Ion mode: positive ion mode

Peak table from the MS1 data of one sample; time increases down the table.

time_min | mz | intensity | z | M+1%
3.56 | 438.161 | 4.9e1 | - | -
3.56 | 130.010 | 1.5e1 | - | -
3.57 | 111.023 | 2.3e1 | - | -
3.57 | 279.133 | 2.1e1 | - | -
3.60 | 169.982 | 8.9e0 | - | -
3.61 | 603.095 | 5.3e1 | - | -
3.61 | 1215.116 | 4.7e1 | - | -
3.61 | 597.101 | 3.1e1 | - | -
3.63 | 130.165 | 1.6e1 | - | -
3.66 | 177.055 | 4.4e1 | - | -
3.66 | 158.003 | 3.9e1 | - | -
3.69 | 156.975 | 9.1e0 | - | -
3.70 | 773.165 | 3.3e1 | - | -
3.70 | 147.048 | 1.7e1 | - | -
3.70 | 263.140 | 1.3e1 | - | -
3.71 | 401.139 | 4.3e1 | - | -
3.72 | 111.023 | 2.4e1 | - | -
3.73 | 110.022 | 1.2e1 | - | -
3.75 | 186.956 | 2.7e1 | - | -
3.76 | 410.181 | 1.1e1 | - | -
3.77 | 156.966 | 9.1e0 | - | -
3.78 | 265.148 | 5.2e1 | - | -
3.78 | 451.103 | 1.6e1 | - | -
3.79 | 110.023 | 1.0e1 | - | -
3.81 | 1161.189 | 5.1e1 | - | -
3.81 | 1214.108 | 4.4e1 | - | -
3.81 | 681.032 | 3.1e1 | - | -
3.81 | 634.029 | 2.7e1 | - | -
3.81 | 603.082 | 3.8e1 | - | -
3.81 | 680.017 | 3.6e1 | - | -
3.81 | 651.062 | 1.3e1 | - | -
3.83 | 727.154 | 5.0e1 | - | -
3.83 | 141.962 | 4.4e1 | - | -
3.83 | 130.015 | 1.5e1 | - | -
3.85 | 115.971 | 1.5e1 | - | -
3.86 | 603.098 | 6.2e1 | - | -
3.86 | 635.032 | 5.1e1 | - | -
3.86 | 1162.196 | 3.9e1 | - | -
3.86 | 607.566 | 3.2e1 | 2 | 116
3.86 | 339.031 | 1.3e1 | - | -
